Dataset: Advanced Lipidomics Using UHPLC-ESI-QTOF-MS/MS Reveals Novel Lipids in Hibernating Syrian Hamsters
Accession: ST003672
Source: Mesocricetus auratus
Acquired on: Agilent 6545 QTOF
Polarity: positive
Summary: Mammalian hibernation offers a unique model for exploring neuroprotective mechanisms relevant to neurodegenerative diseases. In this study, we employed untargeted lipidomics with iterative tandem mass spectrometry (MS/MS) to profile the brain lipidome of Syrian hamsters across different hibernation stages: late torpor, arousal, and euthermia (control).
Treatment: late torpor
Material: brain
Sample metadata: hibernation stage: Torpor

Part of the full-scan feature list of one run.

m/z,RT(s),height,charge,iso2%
805.539,260,5.0e3,1,23
371.316,265,1.0e4,1,-
369.428,279,7.7e3,-,-
642.210,281,6.6e3,1,40
368.425,283,2.5e4,-,-
817.258,290,2.6e4,1,53
776.232,290,2.5e4,1,53
338.342,299,1.3e4,1,-
1065.041,303,6.2e3,2,-
1087.025,303,5.2e3,2,-
657.235,303,4.7e3,1,-
1076.032,303,4.2e3,2,-
1098.015,303,4.1e3,2,-
716.229,321,5.6e3,1,46
757.255,321,4.5e3,1,44
891.277,328,2.3e4,1,66
850.251,328,1.9e4,1,63
657.235,332,9.7e3,1,7
941.475,332,5.6e3,2,-
952.968,332,4.1e3,-,-
505.396,339,4.2e3,-,-
429.373,348,3.8e3,-,-
599.503,362,1.4e4,1,10
881.515,362,5.0e3,1,15
859.532,362,4.6e3,1,14
625.519,369,5.6e3,1,14
589.461,372,1.2e4,1,10
831.274,373,4.2e3,1,61
790.248,373,4.0e3,1,60
965.296,378,1.4e4,1,78
924.269,378,1.1e4,1,80
836.522,379,6.2e3,1,15
744.598,383,7.2e3,1,11
726.588,383,6.1e3,1,13
854.569,383,5.0e3,1,18
766.580,383,4.7e3,1,11
852.523,397,5.0e3,1,17
830.568,397,3.9e3,1,16
728.603,398,1.9e4,1,12
750.585,398,8.1e3,1,14
808.560,398,4.4e3,1,19
710.593,398,4.0e3,1,20
577.519,418,6.0e3,1,10
730.619,425,4.2e3,1,13
640.587,433,1.3e4,1,10
725.556,433,7.3e3,1,-
437.352,435,3.9e3,-,-
703.575,436,1.3e5,1,7
909.546,436,2.0e4,1,15
931.528,436,1.0e4,1,16
656.539,436,6.2e3,1,-
627.535,437,6.5e4,1,9
887.564,437,2.2e4,1,15
577.519,437,9.5e3,1,11
945.616,437,6.1e3,1,17
904.590,437,5.1e3,1,18
598.486,437,4.7e3,1,-
706.538,438,1.2e5,1,8
369.351,438,1.5e4,1,5
764.590,439,2.4e4,1,11
443.305,442,1.1e4,1,10
429.289,442,1.0e4,1,-
409.321,442,1.0e4,1,8
423.336,442,8.9e3,-,-
457.321,442,7.7e3,1,-
395.305,443,1.2e4,-,-
984.491,444,4.3e3,1,18
880.507,445,1.6e4,1,15
902.489,445,9.4e3,1,16
758.625,445,5.3e3,1,13
836.544,446,1.4e5,1,12
858.525,446,3.3e4,1,13
594.556,446,1.3e4,1,7
1039.314,446,8.0e3,1,96
998.288,446,5.9e3,1,90
864.623,447,5.5e4,1,13
806.570,448,2.3e5,1,10
762.528,448,2.2e4,1,-
828.551,448,9.3e3,1,15
784.509,448,6.2e3,1,-
729.590,453,1.2e4,1,10
732.555,454,1.6e5,1,8
754.535,454,6.6e3,1,11
832.585,459,3.5e4,1,15
790.607,459,2.6e4,1,11
840.553,459,5.8e3,1,22
764.524,460,2.4e5,1,9
786.505,460,3.9e4,1,-
822.575,460,2.1e4,1,13
808.486,460,1.5e4,1,-
890.637,460,1.1e4,1,20
788.543,462,1.2e4,-,-
789.546,465,5.6e3,-,-
772.629,465,5.3e3,1,16
594.558,466,2.9e5,1,7
558.486,466,3.7e4,1,6
518.493,466,2.0e4,1,8
690.506,466,4.3e3,1,12
754.619,466,4.2e3,1,20
782.571,467,2.9e5,1,10
536.504,467,4.3e4,1,6
840.623,467,3.0e4,1,14
804.551,467,1.1e4,1,-
812.539,471,1.1e4,1,13
790.538,472,3.8e4,1,13
705.590,472,3.9e3,1,13
522.597,473,6.0e3,1,-
758.570,480,1.4e5,1,10
808.585,480,4.3e4,1,13
780.551,480,5.9e3,1,-
740.523,481,1.0e5,1,9
762.508,481,1.6e4,1,-
816.622,481,1.0e4,1,16
784.488,481,7.9e3,1,-
717.590,485,4.5e3,1,12
756.634,486,4.4e3,1,-
720.554,490,2.0e4,1,10
881.564,490,6.3e3,-,-
789.529,493,4.1e3,-,-
766.538,494,4.6e4,1,11
784.585,494,1.3e4,1,12
716.522,494,5.8e3,-,-
810.505,494,4.4e3,1,-
746.569,507,1.5e4,1,-
742.538,508,5.1e3,1,14
748.528,513,1.0e5,1,11
770.509,513,1.7e4,1,12
792.491,513,8.9e3,1,16
784.585,514,1.3e4,1,15
808.585,515,6.5e3,1,-
778.538,515,4.4e3,1,18
605.550,519,4.8e3,1,12
774.543,526,3.6e4,1,14
796.525,527,6.4e3,1,20
766.580,528,6.3e4,1,10
744.598,528,3.1e4,1,13
726.588,528,2.5e4,1,13
802.651,528,9.3e3,1,16
766.538,530,6.3e3,1,-
750.543,533,9.1e3,1,15
668.618,534,1.5e4,1,11
621.520,536,3.9e3,-,-
596.574,538,3.5e5,1,6
538.520,538,7.2e4,1,7
560.501,538,5.8e4,1,7
520.509,538,4.7e4,1,6
724.528,539,4.2e4,1,11
746.509,539,7.9e3,1,-
1113.332,540,4.6e3,1,99
835.591,545,9.4e3,1,14
731.609,546,1.3e6,1,9
753.589,546,1.4e5,1,9
789.659,546,1.1e4,1,11
784.584,546,4.7e3,1,16
769.562,547,5.2e3,1,19
104.107,548,6.0e3,-,-
755.070,549,5.6e3,1,-
1465.166,549,5.2e3,1,46
1490.112,550,4.9e3,1,38
734.572,551,4.5e6,1,10
792.625,551,1.4e6,1,10
756.553,551,3.1e5,1,8
1468.131,551,2.3e4,1,37
838.555,551,1.8e4,1,-
757.054,551,9.5e3,-,-
864.549,551,7.0e3,1,13
841.529,551,6.1e3,1,16
772.525,552,2.9e4,1,15
540.303,552,4.3e3,1,-
750.544,554,7.4e4,1,10
810.601,554,2.0e4,1,13
868.653,554,5.9e3,1,18
794.507,554,4.6e3,1,-
808.595,555,6.0e3,1,-
840.573,558,7.8e3,1,-
726.543,561,4.3e3,1,-
750.586,562,1.1e5,1,9
786.657,562,8.3e4,1,13
834.602,563,2.0e5,1,12
728.604,563,5.5e4,1,10
710.593,563,7.8e3,1,13
766.560,563,5.4e3,1,-
892.654,564,4.7e4,1,15
856.582,564,1.1e4,1,19
622.589,565,1.5e5,1,7
564.535,565,2.9e4,1,11
586.517,565,2.0e4,1,9
546.524,565,1.5e4,1,11
812.540,568,7.7e3,-,-
867.544,568,6.9e3,1,13
760.588,569,5.5e6,1,11
818.641,569,1.5e6,1,11
782.568,569,3.7e5,1,8
1520.162,569,3.1e4,1,44
864.570,569,1.9e4,1,14
798.541,569,1.8e4,1,19
783.069,569,1.3e4,-,-
1542.142,569,4.9e3,1,46
890.564,570,6.6e3,1,17
790.559,572,3.1e4,1,-
813.543,572,3.9e3,-,-
768.554,573,1.5e4,1,15
685.435,576,6.7e3,1,16
721.508,577,5.2e5,1,8
663.454,577,1.6e5,1,9
764.579,578,5.4e3,1,-
680.480,578,4.5e3,-,-
792.555,582,4.3e5,1,10
814.536,582,7.8e4,1,12
850.607,582,6.8e4,1,13
836.518,582,2.6e4,1,12
768.595,582,1.4e4,1,15
395.305,582,8.0e3,-,-
918.520,582,4.4e3,1,19
808.582,583,1.2e4,1,-
443.305,583,6.4e3,1,9
804.667,583,5.9e3,1,16
800.660,583,5.0e3,1,18
822.646,583,4.4e3,1,15
746.614,583,4.2e3,1,23
786.601,584,1.4e5,1,10
844.654,584,6.2e4,1,12
409.321,584,7.7e3,1,10
429.289,584,6.2e3,1,-
782.650,584,4.8e3,1,-
423.336,585,5.7e3,1,-
848.658,585,5.5e3,1,-
457.321,585,4.8e3,1,-
826.676,586,8.3e3,1,17
808.665,586,7.1e3,1,-
776.592,587,6.8e3,1,14
718.538,589,5.3e4,1,9
868.653,589,2.1e4,1,16
740.520,589,1.0e4,1,10
762.502,589,4.5e3,1,13
810.602,593,1.5e5,1,11
832.582,593,6.5e3,1,-
748.584,601,6.2e3,1,14
733.622,602,2.6e4,1,11
516.417,602,4.3e3,-,-
595.588,602,4.0e3,1,14
537.395,603,1.1e4,-,-
836.616,603,4.0e3,1,22
532.439,604,1.9e4,1,10
766.535,605,9.7e3,1,-
744.554,606,5.6e4,1,12
788.517,606,5.5e3,1,-
515.413,607,1.1e4,-,-
573.466,608,5.5e4,1,10
802.606,610,4.9e3,1,17
790.538,611,4.9e4,1,-
610.588,611,1.0e4,1,9
768.555,612,3.1e5,1,9
826.607,612,3.7e4,1,13
812.518,612,1.9e4,1,14
844.653,612,1.0e4,1,14
395.305,612,6.2e3,1,9
409.321,612,5.7e3,1,11
423.336,612,4.7e3,1,-
429.289,612,4.6e3,1,-
443.305,613,5.2e3,1,11
788.672,615,2.8e4,1,14
752.601,615,2.0e4,1,12
810.682,615,1.9e4,1,16
832.662,615,9.4e3,1,16
792.671,615,4.8e3,1,15
890.638,615,4.4e3,1,24
934.601,615,4.3e3,1,24
730.619,618,1.1e4,1,15
745.621,618,5.9e3,1,-
752.559,618,4.0e3,-,-
748.586,626,1.4e4,1,12
718.574,627,6.0e3,1,-
128.954,627,5.5e3,-,-
794.569,627,4.2e3,1,-
802.676,636,1.0e4,1,15
824.658,636,4.0e3,1,16
774.602,648,2.3e4,1,-
752.559,649,2.0e4,1,12
720.590,650,1.2e4,1,13
774.541,650,4.2e3,1,-
820.522,657,9.7e3,1,-
776.560,658,1.2e5,1,-
798.541,658,2.3e4,1,-
834.611,659,5.0e3,1,-
812.616,661,5.3e3,1,19
836.620,662,5.0e3,1,-
1188.352,666,4.2e3,1,60
778.573,667,3.7e4,1,13
800.555,667,7.7e3,1,21
822.537,667,4.1e3,1,-
702.543,668,7.3e4,1,9
746.606,668,7.0e4,1,10
812.697,668,1.1e4,1,17
834.679,668,4.2e3,1,18
724.525,669,1.5e4,1,11
760.594,669,6.9e3,-,-
804.658,671,4.5e3,1,14
794.613,674,2.3e5,1,10
772.630,674,8.0e4,1,11
754.619,674,5.8e4,1,12
876.614,674,6.2e3,1,20
770.571,674,4.5e3,1,-
830.683,675,7.8e4,1,12
816.552,675,4.6e3,1,22
852.622,675,4.2e3,1,19
696.650,677,1.2e4,1,11
395.305,677,7.5e3,-,-
443.305,677,5.6e3,1,-
457.320,677,4.6e3,1,-
820.628,678,1.6e5,1,10
856.699,678,5.5e4,1,14
786.612,678,3.7e4,1,-
798.645,678,3.5e4,1,14
780.635,678,2.4e4,1,15
409.321,678,6.9e3,1,-
836.604,678,6.4e3,1,-
423.337,678,5.9e3,-,-
429.289,678,5.4e3,1,-
430.389,678,5.1e3,-,-
728.560,679,1.9e5,1,9
750.541,679,3.4e4,1,-
810.611,679,2.8e4,1,-
772.522,679,1.5e4,1,-
752.559,680,2.0e5,1,9
774.541,680,4.3e4,1,-
796.522,680,1.5e4,1,-
624.606,681,2.7e6,1,8
566.552,681,3.8e5,1,6
1154.076,681,3.7e4,1,30
604.506,681,1.7e4,1,13
588.534,682,2.8e5,1,6
548.541,682,2.2e5,1,6
639.496,684,6.4e3,1,-
526.431,684,5.3e3,-,-
759.639,685,2.3e5,1,9
781.621,685,2.9e4,1,12
634.541,685,7.9e3,1,15
496.421,686,4.5e3,-,-
762.603,687,1.3e6,1,10
820.655,687,3.8e5,1,10
784.583,687,9.0e4,1,9
785.653,687,1.7e4,1,13
866.586,687,9.1e3,1,17
800.557,687,6.6e3,1,-
838.632,688,2.4e4,1,15
667.646,688,7.8e3,1,-
896.685,688,6.4e3,1,16
824.661,689,1.6e4,1,17
806.647,690,1.2e4,1,-
882.714,690,8.0e3,1,18
452.394,690,4.5e3,-,-
778.617,691,1.3e5,1,12
814.688,691,7.9e4,1,12
756.635,691,5.4e4,1,11
660.556,691,1.0e4,1,12
738.624,691,8.0e3,1,15
794.591,691,7.7e3,1,-
665.511,691,6.2e3,1,-
770.569,691,5.1e3,1,-
840.703,692,2.9e4,1,14
828.692,692,2.1e4,1,14
952.612,692,6.3e3,1,-
788.619,693,2.7e6,1,12
846.672,693,1.0e6,1,12
810.600,693,2.3e5,1,9
796.586,693,8.0e4,1,12
650.619,693,4.3e4,1,10
804.629,693,4.0e4,1,-
818.570,693,2.0e4,1,-
782.649,693,1.7e4,1,-
892.601,693,1.4e4,1,14
826.572,693,1.3e4,1,17
854.638,693,1.1e4,1,-
840.555,693,7.2e3,1,-
592.566,693,6.7e3,1,16
811.100,693,6.7e3,-,-
895.576,693,6.0e3,1,19
720.553,693,6.0e3,-,-
568.335,693,5.1e3,1,-
614.548,693,4.5e3,-,-
574.554,693,4.4e3,1,18
1576.223,693,4.1e3,1,46
814.633,696,8.6e4,1,12
872.685,696,2.8e4,1,14
811.674,696,1.4e4,-,-
836.615,696,6.9e3,1,-
796.628,697,2.0e5,1,10
746.570,697,1.1e5,1,9
774.646,697,9.2e4,1,21
832.698,697,3.2e4,1,-
758.221,697,1.8e4,1,51
799.248,697,1.7e4,1,58
790.534,697,1.1e4,1,-
819.593,697,5.2e3,-,-
612.592,697,4.8e3,-,-
878.632,697,4.1e3,1,-
822.643,698,6.0e4,1,13
800.661,698,2.7e4,-,-
768.551,698,2.6e4,1,-
